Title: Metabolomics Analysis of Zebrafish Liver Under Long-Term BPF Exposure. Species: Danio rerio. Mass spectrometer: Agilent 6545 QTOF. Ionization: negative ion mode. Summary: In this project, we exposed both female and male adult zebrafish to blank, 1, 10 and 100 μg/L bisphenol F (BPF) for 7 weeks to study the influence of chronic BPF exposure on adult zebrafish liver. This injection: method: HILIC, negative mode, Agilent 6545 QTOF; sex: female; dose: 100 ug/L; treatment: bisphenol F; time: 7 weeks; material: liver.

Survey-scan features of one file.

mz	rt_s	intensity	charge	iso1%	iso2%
222.1	323	1.1e3	-	-	-
174.0	324	2.1e3	-	-	-
377.0	325	4.4e2	-	-	-
395.1	326	2.6e3	-	-	-
385.0	328	5.5e2	-	-	-
415.1	329	1.7e4	1	13	3
127.1	329	9.6e2	-	-	-
185.0	329	7.0e2	-	-	-
203.1	330	3.3e5	1	5	1
99.0	330	3.5e3	-	-	-
414.1	330	3.4e3	-	-	-
171.0	330	2.3e3	-	-	-
407.1	330	2.2e3	1	23	-
429.1	330	1.2e3	-	-	-
307.0	330	8.8e2	-	-	-
449.1	330	4.3e2	-	-	-
102.1	331	1.1e3	-	-	-
127.0	331	4.5e2	-	-	-
104.0	332	3.0e3	-	-	-
403.0	332	1.6e3	-	-	-
396.1	332	4.4e2	-	-	-
83.0	335	8.6e2	-	-	-
383.1	336	2.2e3	-	-	-
390.1	336	6.2e2	-	-	-
487.1	336	5.0e2	-	-	-
391.1	337	2.5e3	1	16	-
113.0	338	1.6e3	-	-	-
201.0	338	4.5e2	-	-	-
245.0	339	6.9e3	1	7	-
175.0	339	2.7e3	-	-	-
179.1	340	1.1e4	1	6	-
89.0	340	7.8e3	-	-	-
367.1	340	2.5e3	1	16	-
359.1	340	2.4e3	1	17	-
161.0	340	1.9e3	-	-	-
217.0	340	1.0e3	-	-	-
366.1	340	6.0e2	-	-	-
547.2	340	5.7e2	-	-	-
225.1	340	4.9e2	-	-	-
242.1	340	4.7e2	-	-	-
283.0	341	8.0e2	-	-	-
173.1	341	4.6e2	-	-	-
463.1	341	4.4e2	-	-	-
85.0	341	4.0e2	-	-	-
215.0	342	3.1e3	-	-	-
71.0	342	2.0e3	-	-	-
784.2	342	1.7e3	1	29	-
175.0	343	6.7e3	-	-	-
191.0	343	1.9e3	-	-	-
101.0	343	1.7e3	-	-	-
143.0	343	1.2e3	-	-	-
361.0	343	9.9e2	-	-	-
209.0	343	7.9e2	-	-	-
149.0	343	5.0e2	-	-	-
283.3	343	5.0e2	-	-	-
344.1	343	4.9e2	-	-	-
195.1	345	4.6e3	1	7	-
147.0	345	1.4e3	-	-	-
220.0	345	6.7e2	-	-	-
173.0	348	1.3e3	-	-	-
165.0	349	8.2e3	-	-	-
227.0	349	8.7e2	-	-	-
191.1	349	7.4e2	-	-	-
128.0	350	1.3e3	-	-	-
172.0	350	6.5e2	-	-	-
85.0	350	5.1e2	-	-	-
160.1	351	1.1e3	-	-	-
174.0	353	3.1e3	-	-	-
367.1	353	7.6e2	-	-	-
298.1	354	2.7e3	-	-	-
131.0	354	5.5e2	-	-	-
355.1	354	4.7e2	-	-	-
87.0	355	2.4e3	-	-	-
146.0	355	6.0e2	-	-	-
175.0	356	2.2e5	1	3	1
115.0	356	2.5e3	-	-	-
363.1	356	1.5e3	-	-	-
351.1	357	1.5e4	1	13	-
347.1	357	5.5e2	-	-	-
362.1	357	4.8e2	-	-	-
118.1	358	7.1e3	1	5	-
304.1	358	1.2e3	-	-	-
358.0	358	4.7e2	-	-	-
300.0	360	4.5e3	1	8	-
383.1	360	4.5e2	-	-	-
88.0	363	2.2e4	1	3	-
130.1	363	1.2e4	-	-	-
124.0	364	3.9e5	1	2	3
249.0	364	3.2e4	1	4	6
80.0	364	9.2e3	1	5	4
499.1	364	1.9e3	-	-	-
624.1	364	8.7e2	-	-	-
168.0	364	7.4e2	-	-	-
505.1	364	5.7e2	-	-	-
374.0	364	4.7e2	-	-	-
749.1	365	4.3e2	-	-	-
318.1	370	1.3e3	-	-	-
171.0	371	1.1e3	-	-	-
195.0	373	1.7e3	-	-	-
279.1	375	2.2e3	-	-	-
298.0	375	1.1e3	-	-	-
155.0	376	5.9e2	-	-	-
271.0	376	4.6e2	-	-	-
195.1	378	5.2e3	1	8	-
173.0	378	1.1e3	-	-	-
116.9	378	6.4e2	-	-	-
83.0	378	5.3e2	-	-	-
808.1	379	2.1e3	1	25	-
403.6	379	1.2e3	-	-	-
404.1	379	4.4e2	-	-	-
309.1	380	6.1e2	-	-	-
87.0	380	5.0e2	-	-	-
154.1	381	1.3e4	1	6	-
173.0	381	4.1e2	-	-	-
300.1	382	1.1e3	-	-	-
319.0	382	6.1e2	-	-	-
145.1	385	8.2e4	1	4	1
291.1	386	3.8e3	1	11	-
313.1	386	2.0e3	1	14	-
127.1	386	1.9e3	-	-	-
481.2	386	5.1e2	-	-	-
101.1	386	4.8e2	-	-	-
365.1	386	4.8e2	-	-	-
124.0	387	8.4e2	-	-	-
128.0	387	6.7e2	-	-	-
205.0	388	7.9e2	-	-	-
131.0	390	8.9e3	-	-	-
277.1	390	8.5e2	-	-	-
113.0	391	8.3e2	-	-	-
114.0	391	6.6e2	-	-	-
487.2	392	1.2e3	-	-	-
191.0	393	1.7e3	-	-	-
147.0	393	1.5e3	-	-	-
209.0	393	6.8e2	-	-	-
129.0	394	6.4e2	-	-	-
664.1	395	2.3e3	1	27	-
688.2	395	1.6e3	1	29	-
693.1	396	1.2e3	-	-	-
458.1	396	8.7e2	-	-	-
453.1	396	5.0e2	-	-	-
324.1	396	4.5e2	-	-	-
346.1	397	3.6e4	1	8	1
111.0	397	3.5e3	-	-	-
79.0	398	2.0e3	-	-	-
653.1	399	2.3e3	1	24	-
173.0	399	7.9e2	-	-	-
418.1	399	7.0e2	-	-	-
104.0	399	5.1e2	-	-	-
306.1	401	1.1e5	1	7	3
152.5	401	7.9e2	-	-	-
613.2	402	2.3e3	1	22	-
272.1	402	5.5e2	-	-	-
146.0	405	5.3e4	1	4	1
102.1	405	2.4e3	-	-	-
128.0	405	1.2e3	-	-	-
969.2	405	4.6e2	-	-	-
293.1	406	8.1e2	-	-	-
662.1	407	6.8e3	1	24	-
540.1	407	1.9e3	1	19	-
809.2	407	5.7e2	-	-	-
221.1	408	4.4e2	-	-	-
179.1	409	1.0e3	-	-	-
488.2	410	4.4e3	1	18	-
341.1	410	1.4e3	-	-	-
766.1	410	6.7e2	-	-	-
382.6	410	6.0e2	-	-	-
174.1	411	3.5e3	-	-	-
161.0	411	2.8e3	-	-	-
131.1	411	1.7e3	-	-	-
281.1	411	5.3e2	-	-	-
214.1	412	6.8e2	-	-	-
516.2	412	5.8e2	-	-	-
145.0	412	5.0e2	-	-	-
474.1	413	2.6e3	-	-	-
133.0	413	6.7e2	-	-	-
194.9	413	4.1e2	-	-	-
174.0	414	3.5e3	-	-	-
132.0	417	3.1e4	1	4	-
103.0	418	8.5e2	-	-	-
115.0	418	5.0e2	-	-	-
88.0	419	1.7e3	-	-	-
168.0	419	7.6e2	-	-	-
548.2	419	7.0e2	-	-	-
124.0	419	6.8e2	-	-	-
168.0	419	6.4e2	-	-	-
244.1	420	1.7e4	1	6	-
97.0	420	1.7e4	-	-	-
182.1	420	4.5e3	-	-	-
79.0	420	2.9e3	-	-	-
96.0	420	1.7e3	-	-	-
228.1	420	1.6e3	-	-	-
167.0	420	1.1e3	-	-	-
255.2	420	6.6e2	-	-	-
280.0	420	6.4e2	-	-	-
118.0	420	6.1e2	-	-	-
152.0	420	4.0e2	-	-	-
123.0	421	1.6e3	-	-	-
427.1	421	4.2e2	-	-	-
117.0	423	6.9e3	-	-	-
154.1	424	1.8e3	-	-	-
179.1	425	5.9e2	-	-	-
209.0	426	4.5e2	-	-	-
171.0	427	5.6e3	-	-	-
323.0	430	5.8e3	1	9	-
147.0	430	3.0e3	-	-	-
134.0	430	6.9e2	-	-	-
495.0	430	5.3e2	-	-	-
229.0	430	4.5e2	-	-	-
83.0	431	5.0e2	-	-	-
401.0	431	4.5e2	-	-	-
558.1	432	2.6e3	1	19	-
194.9	432	4.7e2	-	-	-
101.0	433	2.9e3	-	-	-
145.0	434	1.1e4	1	6	-
649.2	434	5.2e2	-	-	-
105.9	434	4.1e2	-	-	-
487.1	436	1.1e3	-	-	-
606.1	440	2.6e4	1	14	3
210.0	441	1.9e3	-	-	-
347.0	443	1.3e4	1	10	-
426.0	445	8.4e3	1	10	-
161.0	445	1.9e3	-	-	-
443.1	445	5.2e2	-	-	-
503.2	446	6.5e3	1	18	-
341.1	446	3.2e3	1	13	-
613.1	446	4.8e2	-	-	-
425.1	447	5.5e2	-	-	-
549.2	447	4.4e2	-	-	-
91.0	448	1.9e3	-	-	-
601.1	448	8.3e2	-	-	-
699.1	449	4.4e2	-	-	-
194.9	450	1.7e3	-	-	-
97.0	451	1.1e4	-	-	-
79.0	451	2.8e3	-	-	-
140.0	451	7.7e2	-	-	-
292.9	452	1.3e3	-	-	-
196.9	453	6.6e2	-	-	-
133.0	454	9.4e4	1	3	3
115.0	454	4.6e3	-	-	-
231.0	454	1.0e3	-	-	-
71.0	454	7.8e2	-	-	-
207.0	456	2.3e3	-	-	-
153.0	456	1.9e3	-	-	-
89.0	456	7.2e2	-	-	-
322.0	456	6.3e2	-	-	-
196.0	456	5.3e2	-	-	-
259.0	458	2.3e3	-	-	-
357.0	458	1.0e3	-	-	-
163.0	465	6.8e2	-	-	-
445.1	465	4.2e2	-	-	-
221.1	467	1.3e3	-	-	-
289.0	467	1.0e3	-	-	-
91.0	468	1.7e3	-	-	-
565.1	470	1.9e4	1	13	3
665.2	473	5.6e3	1	23	6
362.1	475	1.8e3	-	-	-
151.0	475	4.1e2	-	-	-
403.0	476	9.9e2	-	-	-
169.0	477	1.8e4	1	3	4
149.0	478	5.2e2	-	-	-
119.0	480	1.6e3	-	-	-
185.0	481	1.2e3	-	-	-
519.1	483	8.5e2	-	-	-
259.0	484	5.9e3	1	7	-
506.0	484	3.0e3	-	-	-
91.0	484	1.7e3	-	-	-
357.0	485	4.2e3	-	-	-
507.0	487	4.5e2	-	-	-
139.0	488	1.8e3	-	-	-
173.0	491	2.4e3	-	-	-
351.1	491	8.2e2	-	-	-
129.0	491	7.1e2	-	-	-
84.0	492	4.7e3	1	9	-
174.9	494	1.4e3	-	-	-
97.0	495	3.5e4	-	-	-
194.9	495	2.5e4	1	2	7
99.0	495	1.2e3	-	-	-
80.0	495	9.4e2	-	-	-
79.0	497	1.0e3	-	-	-
176.9	497	4.6e2	-	-	-
264.9	498	2.6e3	-	-	-
371.5	498	1.5e3	-	-	-
744.1	499	1.3e3	1	25	-
588.1	499	7.0e2	-	-	-
283.0	499	5.9e2	-	-	-
372.0	499	5.0e2	-	-	-
167.0	500	2.0e3	-	-	-
245.0	500	4.0e2	-	-	-
91.0	501	1.9e3	-	-	-
270.9	501	9.8e2	-	-	-
252.9	501	6.3e2	-	-	-
89.0	502	2.5e3	-	-	-
163.0	502	4.7e2	-	-	-
194.9	504	1.1e3	-	-	-
116.9	505	1.0e3	-	-	-
83.0	506	5.2e2	-	-	-
91.0	509	1.6e3	-	-	-
189.0	510	2.9e3	-	-	-
442.0	513	6.6e2	-	-	-
611.1	514	3.0e3	1	23	12
483.0	514	4.1e2	-	-	-
305.1	516	8.1e2	-	-	-
191.0	516	6.4e2	-	-	-
91.0	517	1.8e3	-	-	-
173.0	519	1.2e3	-	-	-
91.0	535	1.7e3	-	-	-
145.0	535	1.0e3	-	-	-
167.0	535	5.0e2	-	-	-
101.0	537	5.2e3	-	-	-
579.0	539	1.7e3	-	-	-
182.9	541	1.9e3	-	-	-
200.9	543	9.9e2	-	-	-
117.0	544	4.4e4	1	1	6
73.0	544	1.3e4	-	-	-
198.9	544	6.4e3	-	-	-
154.9	544	4.8e3	-	-	-
236.9	544	3.1e3	-	-	-
336.8	544	8.9e2	-	-	-
238.9	544	7.0e2	-	-	-
156.9	544	6.4e2	-	-	-
161.0	545	1.4e4	1	3	7
298.9	545	1.1e3	-	-	-
276.9	545	5.6e2	-	-	-
75.0	546	9.2e2	-	-	-
320.8	546	5.4e2	-	-	-
282.9	547	4.8e2	-	-	-
220.9	548	2.5e3	-	-	-
138.9	549	5.1e3	-	-	-
182.9	549	4.9e3	-	-	-
260.9	549	5.1e2	-	-	-
140.9	549	4.8e2	-	-	-
204.9	551	2.2e3	-	-	-
101.0	552	1.7e4	-	-	-
145.0	552	2.9e3	-	-	-
167.0	552	2.2e3	-	-	-
85.0	552	5.2e2	-	-	-
123.0	553	3.6e3	-	-	-
188.9	553	7.6e2	-	-	-
91.0	557	1.4e3	-	-	-
173.1	567	7.9e2	-	-	-
320.1	568	8.6e2	-	-	-
194.9	570	5.5e2	-	-	-
173.0	579	1.4e3	-	-	-
96.0	592	4.0e2	-	-	-
77.0	596	4.4e2	-	-	-
119.0	598	1.8e3	-	-	-
91.0	600	1.7e3	-	-	-
238.9	611	4.1e2	-	-	-
104.0	630	9.9e2	-	-	-
89.0	708	4.3e2	-	-	-
191.0	723	1.7e3	-	-	-
133.0	740	5.3e2	-	-	-
133.0	801	4.3e2	-	-	-
175.0	837	5.6e3	-	-	-
97.0	837	8.4e2	-	-	-
156.9	843	9.2e2	-	-	-
77.0	960	5.1e2	-	-	-
337.9	961	4.0e3	-	-	-
91.0	961	2.1e3	-	-	-
560.9	961	1.9e3	-	-	-
173.0	961	1.8e3	-	-	-
249.0	962	5.7e4	-	-	-
966.0	965	6.2e3	1	16	-
119.0	1006	1.4e4	-	-	-
119.0	1023	1.4e4	-	-	-
119.0	1030	1.4e4	-	-	-
119.0	1036	1.4e4	-	-	-
119.0	1047	1.3e4	-	-	-
119.0	1063	1.4e4	-	-	-
119.0	1077	1.3e4	-	-	-
119.0	1083	1.3e4	-	-	-
119.0	1090	1.3e4	-	-	-
119.0	1101	1.3e4	-	-	-
119.0	1115	1.3e4	-	-	-
119.0	1138	1.3e4	-	-	-
119.0	1153	1.3e4	-	-	-
85.0	1160	4.1e2	-	-	-
119.0	1161	1.3e4	-	-	-
119.0	1182	1.3e4	-	-	-
119.0	1191	1.3e4	-	-	-
119.0	1201	1.3e4	-	-	-
119.0	1208	1.3e4	-	-	-
119.0	1215	1.3e4	-	-	-
119.0	1224	1.3e4	-	-	-
119.0	1231	1.3e4	-	-	-
119.0	1262	1.3e4	-	-	-
119.0	1270	1.3e4	-	-	-
119.0	1284	1.3e4	-	-	-
119.0	1303	1.3e4	-	-	-
119.0	1328	1.3e4	-	-	-
119.0	1343	1.3e4	-	-	-
119.0	1365	1.3e4	-	-	-
119.0	1380	1.3e4	-	-	-
119.0	1385	1.3e4	-	-	-
119.0	1397	1.2e4	-	-	-
119.0	1412	1.2e4	-	-	-
119.0	1416	1.3e4	-	-	-
119.0	1425	1.3e4	-	-	-
129.0	1428	4.3e2	-	-	-
